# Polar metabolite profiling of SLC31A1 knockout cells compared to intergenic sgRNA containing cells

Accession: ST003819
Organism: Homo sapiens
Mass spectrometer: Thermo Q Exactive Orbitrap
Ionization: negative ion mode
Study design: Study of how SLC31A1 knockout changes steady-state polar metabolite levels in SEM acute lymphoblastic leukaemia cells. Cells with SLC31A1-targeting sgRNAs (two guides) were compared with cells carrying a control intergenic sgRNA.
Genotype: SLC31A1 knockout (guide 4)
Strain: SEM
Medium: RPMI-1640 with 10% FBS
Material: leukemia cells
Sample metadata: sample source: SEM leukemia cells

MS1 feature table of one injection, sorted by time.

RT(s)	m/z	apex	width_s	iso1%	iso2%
636	189.021	2.8e5	15	-	-
636	437.006	2.6e5	12	-	-
636	244.940	2.1e5	16	-	-
637	438.982	2.0e6	9	17	-
637	456.993	1.2e6	12	19	13
637	534.969	7.7e5	10	29	-
637	228.997	7.6e5	16	-	-
637	165.029	6.2e5	14	-	-
637	419.047	6.1e5	13	-	-
637	118.051	3.9e5	13	-	-
637	459.001	3.6e5	15	-	-
637	350.090	2.9e5	17	-	-
638	463.053	3.8e5	21	-	-
638	310.988	3.7e5	13	-	-
638	154.996	2.1e5	6	-	-
638	154.003	2.0e5	16	-	-
638	452.993	2.0e5	12	-	-
639	233.030	9.0e5	43	9	-
639	507.043	2.5e5	12	-	-
639	509.059	2.2e5	24	-	-
640	232.046	3.4e5	15	-	-
640	276.044	2.9e5	12	-	-
641	215.020	2.4e6	10	11	-
641	97.029	4.9e5	10	-	-
641	312.094	4.8e5	17	-	-
641	154.996	1.6e5	13	-	-
643	335.026	2.3e5	10	-	-
643	142.015	1.9e5	30	-	-
644	251.041	1.1e6	32	10	-
644	453.993	4.0e5	10	-	-
644	127.003	3.2e5	15	-	-
644	331.067	2.2e5	23	-	-
644	278.052	1.6e5	22	-	-
645	307.067	2.4e6	12	12	-
645	407.083	8.4e5	21	-	-
645	458.902	7.3e5	57	19	62
645	197.979	4.4e5	6	-	-
645	373.041	3.4e5	10	-	-
645	285.025	3.1e5	32	-	-
645	288.917	2.6e5	70	-	-
645	170.010	1.8e5	9	-	-
646	385.026	7.9e5	8	-	-
646	302.052	7.8e5	14	16	-
646	126.020	6.1e5	13	-	-
646	286.919	5.6e5	67	-	-
646	225.004	4.7e5	8	-	-
646	196.025	3.6e5	10	-	-
646	313.020	3.4e5	17	-	-
646	349.041	2.8e5	12	-	-
646	154.981	1.8e5	12	-	-
646	284.041	1.6e5	30	-	-
647	320.031	4.0e5	25	-	-
647	253.056	3.7e5	10	-	-
647	241.035	3.7e5	12	-	-
647	172.025	3.1e5	10	-	-
647	407.008	3.0e5	13	-	-
647	144.030	2.9e5	9	-	-
647	259.022	2.2e5	12	-	-
647	254.031	1.9e5	10	-	-
648	115.004	2.3e6	5	-	-
648	198.986	6.9e5	121	-	-
648	333.059	5.7e5	7	-	-
648	337.041	5.5e5	14	-	-
648	105.047	4.0e5	18	-	-
648	306.083	3.4e5	13	-	-
649	280.978	3.5e5	15	-	-
649	572.977	1.8e5	9	-	-
649	448.073	1.6e5	20	-	-
649	408.087	1.6e5	17	-	-
651	347.002	8.2e5	12	-	-
651	96.969	8.1e5	27	-	-
651	376.998	5.7e5	10	-	-
651	72.993	4.9e5	27	-	-
651	244.046	3.8e5	15	-	-
651	131.015	3.1e5	7	-	-
651	324.987	2.8e5	16	-	-
651	449.038	2.4e5	23	-	-
651	336.057	1.9e5	22	-	-
651	201.982	1.6e5	30	-	-
652	355.016	2.3e6	14	15	-
652	168.991	1.7e6	12	-	-
652	348.026	1.5e6	17	-	-
652	474.949	1.2e6	12	21	-
652	556.974	7.4e5	8	-	-
652	290.020	6.5e5	13	-	-
652	246.030	5.6e5	10	-	-
652	408.971	3.9e5	18	-	-
652	377.015	3.9e5	29	-	-
652	133.018	3.9e5	10	-	-
652	133.010	3.6e5	6	-	-
652	378.961	3.5e5	12	-	-
652	586.983	2.8e5	9	-	-
652	88.988	2.5e5	81	-	-
652	146.975	2.2e5	12	-	-
652	90.752	2.1e5	9	-	-
652	361.022	1.7e5	10	-	-
652	351.027	1.7e5	15	-	-
652	417.067	1.7e5	27	-	-
653	247.027	2.1e6	12	8	-
653	219.032	1.9e6	12	8	-
653	352.982	9.5e5	12	-	-
653	275.021	9.2e5	8	-	-
653	218.035	5.8e5	8	-	-
653	131.035	5.2e5	13	-	-
653	305.032	5.0e5	10	-	-
653	506.059	4.0e5	13	-	-
653	270.062	2.6e5	22	-	-
653	430.043	2.1e5	10	-	-
653	274.025	1.9e5	8	-	-
653	214.036	1.8e5	14	-	-
653	101.004	1.6e5	6	-	-
654	291.016	2.3e6	14	10	-
654	365.053	6.9e5	10	-	-
654	71.014	6.4e5	12	-	-
654	350.073	4.5e5	22	-	-
654	430.959	3.5e5	8	-	-
654	105.024	3.4e5	17	-	-
654	248.041	2.4e5	24	-	-
655	161.046	1.6e6	12	-	-
655	350.025	7.1e5	16	-	-
655	86.025	7.1e5	10	-	-
655	382.992	3.1e5	17	-	-
655	78.959	2.7e5	22	-	-
655	140.983	2.5e5	14	-	-
655	306.047	2.2e5	14	-	-
655	364.057	2.0e5	9	-	-
656	378.049	1.0e6	8	17	-
656	237.025	9.0e5	15	-	-
656	377.052	2.7e5	7	-	-
656	189.004	2.0e5	12	-	-
656	481.076	1.9e5	6	-	-
656	125.007	1.7e5	66	-	-
656	208.993	1.6e5	16	-	-
656	158.925	1.6e5	7	-	-
658	421.042	1.8e6	9	-	-
658	236.041	1.7e6	12	10	-
658	263.475	1.4e6	14	-	-
658	705.972	4.1e5	13	-	-
658	456.009	3.1e5	8	-	-
658	114.019	2.3e5	13	-	-
658	264.474	2.2e5	14	-	-
658	306.064	2.0e5	7	-	-
658	444.063	2.0e5	8	-	-
658	139.004	1.8e5	18	-	-
659	321.027	1.5e6	27	14	-
659	414.052	5.6e5	10	-	-
659	154.996	2.4e5	15	-	-
659	276.929	2.0e5	18	-	-
659	235.170	1.6e5	7	-	-
660	452.049	1.0e6	16	-	-
660	426.022	8.6e5	14	-	-
660	403.033	7.3e5	10	-	-
660	219.015	7.0e5	10	-	-
660	507.043	5.4e5	12	-	-
660	579.066	4.4e5	8	-	-
660	319.031	3.4e5	13	-	-
660	408.059	3.3e5	10	-	-
660	190.036	2.2e5	12	-	-
660	278.052	1.9e5	20	-	-
661	134.046	1.7e6	10	-	-
661	392.028	1.5e6	8	-	-
661	206.031	1.0e6	9	-	-
661	245.030	8.8e5	14	-	-
661	226.036	6.2e5	13	-	-
661	451.053	6.1e5	15	-	-
661	467.048	3.9e5	16	-	-
661	153.990	2.5e5	12	-	-
661	348.038	2.0e5	8	-	-
661	199.170	1.9e5	28	-	-
661	433.062	1.8e5	13	-	-
661	318.047	1.7e5	15	-	-
662	321.046	2.3e6	12	10	4
662	315.036	1.7e6	13	13	-
662	497.059	1.1e6	9	17	-
662	201.040	5.4e5	13	-	-
662	453.033	4.0e5	17	-	-
662	257.030	4.0e5	15	-	-
662	162.041	3.8e5	10	-	-
662	391.032	3.8e5	12	-	-
662	496.062	2.3e5	8	-	-
662	282.055	2.1e5	15	-	-
662	402.036	2.0e5	8	-	-
662	289.033	1.8e5	8	-	-
662	432.047	1.6e5	8	-	-
663	146.010	1.2e6	8	-	-
663	74.025	6.4e5	13	-	-
663	197.979	4.7e5	8	-	-
663	537.053	3.3e5	15	-	-
663	335.007	3.0e5	7	-	-
663	297.025	2.3e5	20	-	-
663	453.052	2.2e5	18	-	-
663	545.967	1.8e5	10	-	-
664	149.009	1.2e6	9	-	-
664	433.043	5.5e5	13	-	-
664	293.176	4.2e5	168	-	-
664	196.025	3.8e5	13	-	-
664	263.976	3.2e5	16	-	-
664	260.992	2.1e5	8	-	-
664	324.057	1.8e5	10	-	-
666	281.051	1.5e6	17	-	-
666	240.999	8.3e5	13	-	-
666	277.037	6.6e5	12	-	-
666	365.017	4.6e5	8	-	-
666	157.014	4.0e5	9	-	-
666	118.015	3.2e5	12	-	-
667	527.069	1.9e6	8	17	-
667	426.982	1.9e6	15	17	-
667	378.037	1.2e6	15	-	-
667	154.014	1.1e6	37	-	-
667	134.987	5.8e5	6	-	-
667	526.072	5.2e5	9	-	-
667	409.043	4.4e5	9	-	-
667	504.959	3.8e5	16	-	-
667	339.094	1.9e5	9	-	-
668	204.051	1.2e6	17	-	-
668	295.067	9.5e5	22	15	-
668	161.009	5.9e5	12	-	-
668	111.009	5.5e5	13	-	-
668	135.022	4.8e5	22	-	-
668	272.041	4.7e5	20	-	-
668	312.094	3.5e5	13	-	-
668	543.029	2.2e5	5	-	-
668	135.013	2.0e5	21	-	-
669	407.027	2.0e6	12	19	-
669	173.009	9.1e5	10	-	-
669	414.068	7.8e5	17	22	-
669	406.031	5.3e5	8	-	-
669	566.052	3.7e5	13	-	-
669	735.983	3.6e5	13	-	-
669	243.014	3.2e5	16	-	-
669	228.015	2.0e5	17	-	-
669	142.014	1.6e5	12	-	-
670	135.035	1.9e6	16	-	-
670	103.004	1.7e6	13	-	-
670	435.059	1.5e6	18	16	-
670	135.023	8.4e5	10	-	-
670	402.995	5.1e5	10	-	-
670	422.984	4.3e5	16	-	-
670	399.042	3.7e5	9	-	-
670	135.040	3.6e5	7	-	-
670	434.062	3.5e5	17	-	-
670	135.014	2.8e5	7	-	-
670	135.046	2.8e5	16	-	-
670	197.913	2.4e5	42	-	-
670	440.998	2.2e5	8	-	-
671	437.019	1.6e6	22	-	-
671	184.025	5.8e5	10	-	-
671	306.052	4.3e5	10	-	-
671	422.792	4.2e5	16	-	-
671	346.042	2.4e5	9	-	-
671	208.046	2.4e5	8	-	-
673	565.049	2.0e6	13	-	-
673	307.048	2.0e6	17	12	-
673	534.969	1.9e6	12	23	-
673	647.006	1.4e6	9	25	-
673	438.982	1.3e6	12	19	-
673	88.988	1.3e6	15	-	-
673	240.015	5.4e5	14	-	-
673	310.988	3.8e5	16	-	-
673	616.996	3.7e5	10	-	-
673	105.757	3.6e5	16	-	-
673	423.259	3.4e5	8	-	-
673	101.004	1.7e5	17	-	-
674	228.997	5.2e5	28	-	-
674	278.057	3.5e5	15	-	-
674	223.046	3.1e5	13	-	-
674	437.005	2.1e5	23	-	-
674	101.004	2.0e5	12	-	-
674	423.247	1.8e5	21	-	-
675	135.024	2.1e6	14	-	-
675	117.019	1.9e6	16	-	-
675	458.999	4.1e5	17	-	-
675	154.996	2.4e5	18	-	-
675	97.029	1.7e5	24	-	-
675	417.042	1.6e5	10	-	-
676	135.034	1.9e6	13	-	-
676	279.053	1.6e6	21	-	-
676	423.046	1.1e6	14	-	-
676	135.075	2.7e5	13	-	-
676	494.045	1.8e5	6	-	-
676	285.025	1.8e5	15	-	-
677	265.056	1.3e6	10	11	-
677	135.071	9.8e5	8	-	-
677	479.049	3.9e5	23	-	-
677	491.047	3.7e5	15	-	-
677	320.031	2.7e5	15	-	-
677	438.022	2.6e5	15	-	-
677	483.062	1.9e5	9	-	-
678	229.035	9.8e5	12	-	-
678	350.042	7.7e5	27	-	-
678	495.043	6.3e5	10	-	-
678	134.989	5.4e5	9	-	-
678	99.009	3.7e5	14	-	-
678	266.052	3.3e5	12	-	-
678	156.001	2.3e5	54	-	-
678	319.044	2.0e5	16	-	-
678	307.031	2.0e5	36	-	-
679	392.028	7.6e5	8	-	-
679	437.038	5.3e5	16	-	-
679	276.987	2.3e5	23	-	-
679	391.032	2.2e5	6	-	-
679	439.053	1.8e5	22	-	-
679	374.073	1.7e5	8	-	-
681	395.083	4.3e5	17	-	-
681	343.031	4.2e5	14	-	-
681	543.094	2.9e5	10	-	-
681	419.064	1.7e5	8	-	-
681	281.030	1.7e5	20	-	-
681	394.031	1.6e5	14	-	-
682	134.047	6.2e5	22	-	-
682	197.977	5.4e5	23	-	-
682	271.046	5.3e5	15	-	-
682	275.052	3.8e5	12	-	-
682	231.062	3.2e5	6	-	-
682	203.067	2.5e5	14	-	-
682	156.030	1.6e5	22	-	-
683	262.057	1.8e6	10	9	-
683	179.020	6.8e5	12	-	-
683	255.015	3.2e5	16	-	-
683	352.041	3.1e5	28	-	-
683	269.030	2.3e5	16	-	-
683	267.015	2.1e5	15	-	-
683	507.043	1.8e5	10	-	-
683	367.052	1.7e5	13	-	-
683	158.009	1.6e5	6	-	-
684	242.031	9.5e5	10	-	-
684	395.028	5.0e5	12	-	-
684	291.083	4.0e5	10	-	-
684	551.068	3.4e5	13	-	-
684	159.030	3.3e5	24	-	-
684	197.999	2.4e5	23	-	-
684	219.015	2.3e5	14	-	-
684	525.054	1.8e5	14	-	-
684	256.046	1.8e5	16	-	-
684	437.094	1.7e5	10	-	-
685	247.046	2.0e6	10	-	-
685	423.078	7.3e5	28	-	-
685	521.059	2.8e5	18	-	-
685	361.059	2.3e5	10	-	-
685	189.004	1.8e5	22	-	-
685	436.041	1.7e5	15	-	-
685	198.041	1.7e5	16	-	-
686	221.030	1.7e6	17	9	-
686	267.036	1.6e6	12	11	-
686	483.043	6.7e5	13	-	-
686	270.025	6.2e5	12	-	-
686	197.996	5.3e5	30	-	-
686	218.031	4.3e5	15	-	-
686	381.048	3.4e5	23	-	-
686	277.020	3.4e5	12	-	-
686	197.911	2.6e5	8	-	-
686	198.059	2.2e5	28	-	-
686	306.940	2.0e5	32	-	-
686	349.041	1.8e5	18	-	-
688	363.057	1.5e6	10	17	-
688	465.033	1.2e6	9	18	-
688	332.062	6.5e5	18	-	-
688	287.041	5.0e5	15	-	-
688	177.040	3.4e5	17	-	-
688	467.048	3.2e5	16	-	-
688	241.012	3.2e5	8	-	-
688	453.033	3.1e5	13	-	-
688	432.092	3.1e5	13	-	-
688	198.004	3.0e5	9	-	-
688	464.036	2.8e5	9	-	-
688	319.067	2.0e5	10	-	-
688	271.009	1.9e5	7	-	-
688	389.073	1.7e5	8	-	-
689	305.051	2.0e6	31	-	-
689	138.020	1.4e6	14	8	-
689	329.052	6.9e5	12	-	-
689	303.083	6.7e5	9	-	-
689	125.024	5.0e5	16	-	-
689	557.081	4.9e5	9	-	-
689	299.041	4.7e5	14	-	-
689	351.056	4.4e5	14	-	-
689	285.073	3.6e5	9	-	-
689	154.003	2.1e5	59	-	-
689	155.035	2.1e5	23	-	-
689	214.036	1.6e5	13	-	-
689	337.041	1.6e5	16	-	-
690	154.996	3.0e5	14	-	-
690	417.068	2.1e5	32	-	-
690	184.986	2.1e5	13	-	-
690	421.042	2.0e5	17	-	-
691	261.948	1.1e6	24	-	-
691	465.069	2.9e5	29	-	-
691	360.057	2.7e5	17	-	-
692	118.994	7.1e5	5	-	-
692	377.017	3.9e5	9	-	-
692	303.999	3.9e5	12	-	-
693	446.954	1.2e6	14	17	-
693	385.099	2.4e5	19	-	-
693	314.052	1.9e5	28	-	-
694	368.977	2.3e6	14	14	-
694	119.004	6.4e5	13	-	-
694	366.068	4.8e5	21	-	-
694	153.990	2.3e5	25	-	-
696	350.966	1.4e6	9	13	-
696	290.020	8.9e5	14	16	40
